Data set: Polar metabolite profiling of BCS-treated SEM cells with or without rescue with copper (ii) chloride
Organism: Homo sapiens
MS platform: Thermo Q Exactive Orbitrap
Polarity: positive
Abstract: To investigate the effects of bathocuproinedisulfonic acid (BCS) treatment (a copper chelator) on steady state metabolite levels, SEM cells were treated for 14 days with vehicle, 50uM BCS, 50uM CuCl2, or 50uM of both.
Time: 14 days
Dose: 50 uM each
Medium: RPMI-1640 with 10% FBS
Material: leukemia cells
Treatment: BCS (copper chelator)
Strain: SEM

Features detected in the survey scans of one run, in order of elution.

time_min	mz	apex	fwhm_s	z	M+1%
18.98	502.812	2.4e5	8	-	-
18.98	334.873	2.0e5	9	-	-
18.98	418.855	1.4e5	9	-	-
18.98	670.800	1.2e5	8	-	-
18.98	224.912	1.2e5	11	-	-
18.98	440.837	1.1e5	9	-	-
18.98	524.820	9.1e4	8	-	-
18.98	502.838	8.9e4	8	-	-
18.98	652.762	8.5e4	11	-	-
18.98	252.889	8.5e4	14	-	-
18.98	312.891	8.3e4	11	-	-
18.98	648.817	7.9e4	6	-	-
18.98	586.819	7.5e4	6	-	-
18.98	292.882	6.9e4	11	-	-
18.98	542.858	6.8e4	6	-	-
18.98	480.855	6.7e4	11	-	-
19.01	184.920	6.9e5	12	-	-
19.01	146.926	5.6e5	14	-	-
19.01	478.793	2.6e5	8	-	-
19.01	518.786	1.5e5	6	-	-
19.01	584.757	1.3e5	6	-	-
19.01	268.902	1.1e5	9	-	-
19.01	228.909	6.4e4	9	-	-
19.01	562.774	6.1e4	6	-	-
19.03	306.857	7.4e5	8	-	-
19.03	372.828	4.2e5	9	-	-
19.03	412.821	3.2e5	8	-	-
19.03	494.767	2.2e5	8	-	-
19.03	350.847	1.6e5	8	-	-
19.03	268.864	1.4e5	11	-	-
19.03	308.855	1.3e5	8	-	-
19.03	600.731	1.0e5	6	-	-
19.03	196.938	9.1e4	11	-	-
19.03	145.931	8.5e4	14	-	-
19.03	456.812	8.4e4	6	-	-
19.03	434.828	7.7e4	8	-	-
19.03	496.830	6.5e4	6	-	-
19.06	388.802	2.7e5	8	-	-
19.06	428.794	2.2e5	9	-	-
19.06	154.044	1.4e5	78	-	-
19.06	156.945	9.6e4	27	-	-
19.06	177.160	8.3e4	78	-	-
19.06	472.785	7.6e4	6	-	-
19.06	450.803	7.5e4	6	-	-
19.06	512.803	6.7e4	8	-	-
19.06	616.702	6.3e4	6	-	-
19.06	390.800	6.0e4	6	-	-
19.08	200.894	5.9e5	12	-	-
19.08	322.831	5.7e5	11	-	-
19.08	444.769	1.8e5	9	-	-
19.08	510.741	1.5e5	8	-	-
19.08	366.820	1.4e5	11	-	-
19.08	324.829	1.3e5	11	-	-
19.08	80.954	1.1e5	21	-	-
19.08	488.759	8.2e4	8	-	-
19.11	404.776	2.8e5	9	-	-
19.11	284.837	2.1e5	15	-	-
19.11	460.743	1.6e5	9	-	-
19.11	526.716	1.3e5	9	-	-
19.11	504.734	1.2e5	9	-	-
19.11	466.776	8.8e4	11	-	-
19.11	462.741	8.4e4	6	-	-
19.11	202.892	8.1e4	12	-	-
19.11	566.731	8.1e4	8	-	-
19.11	344.839	7.8e4	12	-	-
19.11	628.730	7.6e4	8	-	-
19.11	406.774	7.5e4	11	-	-
19.11	528.778	6.9e4	8	-	-
19.11	590.777	6.6e4	9	-	-
19.11	212.912	6.5e4	35	-	-
19.13	338.805	5.3e5	32	-	-
19.13	382.794	1.8e5	32	-	-
19.13	90.091	1.6e5	81	-	-
19.13	340.802	1.4e5	15	-	-
19.13	666.688	8.5e4	8	-	-
19.13	130.086	7.3e4	75	-	-
19.13	728.686	6.6e4	8	-	-
19.16	644.705	1.2e5	27	-	-
19.16	482.751	1.1e5	29	-	-
19.16	542.690	1.1e5	17	-	-
19.16	422.748	8.8e4	31	-	-
19.16	606.752	8.0e4	31	-	-
19.16	766.639	6.8e4	11	-	-
19.19	420.750	2.4e5	29	-	-
19.19	460.769	1.5e5	24	-	-
19.19	476.717	1.2e5	29	-	-
19.19	544.753	1.1e5	29	-	-
19.19	520.709	1.0e5	27	-	-
19.19	682.657	9.0e4	23	-	-
19.19	744.661	8.8e4	26	-	-
19.19	782.613	8.6e4	24	-	-
19.19	444.794	7.4e4	34	-	-
19.19	620.659	7.1e4	27	-	-
19.19	185.117	6.5e4	73	-	-
19.19	478.715	6.2e4	26	-	-
19.21	216.868	6.5e5	24	-	-
19.21	354.779	5.5e5	26	-	-
19.21	398.768	2.5e5	24	-	-
19.21	436.724	2.3e5	23	-	-
19.21	260.857	1.6e5	29	-	-
19.21	218.866	1.4e5	29	-	-
19.21	360.813	1.3e5	24	-	-
19.21	582.706	1.1e5	29	-	-
19.21	161.905	9.4e4	27	-	-
19.21	400.766	9.1e4	24	-	-
19.21	160.894	6.9e4	24	-	-
19.21	576.633	6.1e4	17	-	-
19.24	316.784	3.7e5	20	-	-
19.24	138.919	2.5e5	23	-	-
19.24	180.871	2.2e5	20	-	-
19.24	356.777	2.0e5	24	-	-
19.24	760.630	1.1e5	20	-	-
19.24	429.238	1.0e5	41	1	37
19.24	492.691	1.0e5	21	-	-
19.24	438.722	9.5e4	26	-	-
19.24	662.678	9.1e4	20	-	-
19.24	421.172	6.5e4	58	-	-
19.24	457.270	6.1e4	43	-	-
19.26	232.841	4.1e5	20	-	-
19.26	370.752	4.0e5	18	-	-
19.26	376.786	2.4e5	20	-	-
19.26	660.679	1.7e5	21	-	-
19.26	476.743	1.5e5	18	-	-
19.26	558.661	1.1e5	26	-	-
19.26	698.632	1.1e5	20	-	-
19.26	416.740	1.1e5	17	-	-
19.26	338.830	7.9e4	20	-	-
19.26	562.721	7.0e4	24	-	-
19.26	111.117	7.0e4	78	-	-
19.26	194.877	6.9e4	32	-	-
19.26	800.588	6.8e4	17	-	-
19.26	640.695	6.7e4	18	-	-
19.26	102.091	6.5e4	76	-	-
19.26	228.885	6.4e4	21	-	-
19.26	736.590	6.4e4	18	-	-
19.26	860.587	6.2e4	14	-	-
19.26	700.631	6.2e4	20	-	-
19.26	776.604	6.1e4	17	-	-
19.26	624.720	6.1e4	21	-	-
19.29	276.831	3.4e5	20	-	-
19.29	372.750	1.6e5	18	-	-
19.29	560.723	1.5e5	24	-	-
19.29	622.722	1.5e5	23	-	-
19.29	452.698	1.3e5	18	-	-
19.29	234.840	1.3e5	20	-	-
19.29	638.696	1.3e5	18	-	-
19.29	176.867	1.1e5	20	-	-
19.29	176.869	1.0e5	18	-	-
19.29	762.631	7.5e4	20	-	-
19.29	318.782	6.9e4	17	-	-
19.29	251.054	6.5e4	34	-	-
19.31	172.919	1.7e5	24	-	-
19.31	798.589	1.1e5	18	-	-
19.31	343.143	1.0e5	29	-	-
19.31	378.784	9.5e4	17	-	-
19.31	278.829	9.3e4	20	-	-
19.31	252.049	7.3e4	58	-	-
19.31	614.651	7.3e4	14	-	-
19.31	578.696	6.6e4	18	-	-
19.31	454.696	6.1e4	15	-	-
19.34	598.680	1.5e5	20	-	-
19.34	576.698	1.3e5	20	-	-
19.34	676.649	1.1e5	18	-	-
19.34	254.865	9.9e4	24	-	-
19.34	574.635	9.6e4	20	-	-
19.34	514.699	9.2e4	18	-	-
19.34	678.648	7.2e4	15	-	-
19.34	882.571	6.4e4	20	-	-
19.34	898.546	6.0e4	17	-	-
19.36	250.051	7.8e5	52	-	-
19.36	414.742	2.0e5	20	-	-
19.36	498.725	1.6e5	23	-	-
19.36	243.980	1.3e5	27	-	-
19.36	536.683	1.1e5	23	-	-
19.36	79.021	1.1e5	82	-	-
19.36	636.634	8.6e4	18	-	-
19.36	478.741	7.1e4	21	-	-
19.36	500.723	6.3e4	23	-	-
19.36	600.679	6.2e4	23	-	-
19.36	552.656	6.2e4	14	-	-
19.49	87.092	6.6e4	78	-	-
19.52	205.191	1.6e5	87	-	-
19.54	214.091	2.1e5	73	-	-
19.54	190.199	7.6e4	72	-	-
19.59	322.831	2.4e5	17	-	-
19.59	328.873	7.0e4	19	-	-
19.59	366.820	6.1e4	19	-	-
19.62	388.803	1.0e5	15	-	-
19.62	86.060	8.7e4	84	-	-
19.62	444.769	7.0e4	12	-	-
19.64	266.866	3.3e5	17	-	-
19.64	306.857	1.7e5	17	-	-
19.64	168.138	9.9e4	78	-	-
19.64	234.923	7.0e4	23	-	-
19.64	394.845	6.4e4	25	-	-
19.70	406.850	6.5e4	14	-	-
19.72	184.920	1.5e5	26	-	-
19.72	312.899	1.3e5	26	-	-
19.72	161.096	7.0e4	71	-	-
19.72	372.828	6.9e4	19	-	-
19.72	173.117	6.8e4	72	-	-
19.72	290.918	6.7e4	31	-	-
19.75	250.891	2.0e5	23	-	-
19.77	290.884	1.4e5	22	-	-
19.77	454.813	6.6e4	26	-	-
19.80	137.050	7.7e4	40	-	-
19.83	123.040	1.5e5	68	-	-
19.83	190.107	6.3e4	68	-	-
19.85	239.139	2.4e5	69	-	-
19.85	390.876	1.5e5	22	-	-
19.85	218.896	8.1e4	23	-	-
19.85	383.216	6.4e4	71	-	-
19.88	140.972	6.9e4	23	-	-
19.88	171.102	6.6e4	36	-	-
19.90	143.040	5.4e5	40	-	-
19.90	161.050	2.5e5	61	-	-
19.90	234.918	1.4e5	17	-	-
19.90	202.922	8.8e4	17	-	-
19.90	130.050	7.9e4	66	-	-
19.90	315.970	6.2e4	17	-	-
19.93	119.040	2.4e5	39	-	-
19.93	161.165	1.3e5	79	-	-
19.93	168.946	1.0e5	19	-	-
19.93	438.839	1.0e5	20	-	-
19.93	218.949	9.8e4	20	-	-
19.93	186.944	7.6e4	15	-	-
19.95	296.925	2.0e5	19	-	-
19.95	104.071	2.0e5	73	-	-
19.95	120.024	1.7e5	39	-	-
19.95	97.991	1.3e5	71	-	-
19.95	273.960	1.1e5	17	-	-
19.95	194.085	6.5e4	69	-	-
19.95	216.011	6.2e4	23	-	-
19.98	234.077	2.7e5	20	-	-
19.98	351.936	1.6e5	14	-	-
19.98	233.967	1.4e5	19	-	-
19.98	139.018	1.4e5	65	-	-
19.98	297.959	1.1e5	15	-	-
19.98	378.872	9.9e4	23	-	-
19.98	274.994	9.8e4	17	-	-
19.98	375.936	9.0e4	15	-	-
19.98	257.968	8.4e4	19	-	-
19.98	378.899	7.9e4	15	-	-
19.98	274.910	7.5e4	17	-	-
19.98	156.077	7.2e4	48	-	-
19.98	195.088	7.2e4	73	-	-
19.98	362.897	6.3e4	17	-	-
28.42	1060.641	1.6e5	34	-	-
28.45	1062.648	6.0e4	30	-	-
28.53	1044.615	6.0e4	28	-	-
28.55	1061.644	1.4e5	32	-	-
28.56	1043.612	6.9e4	31	-	-
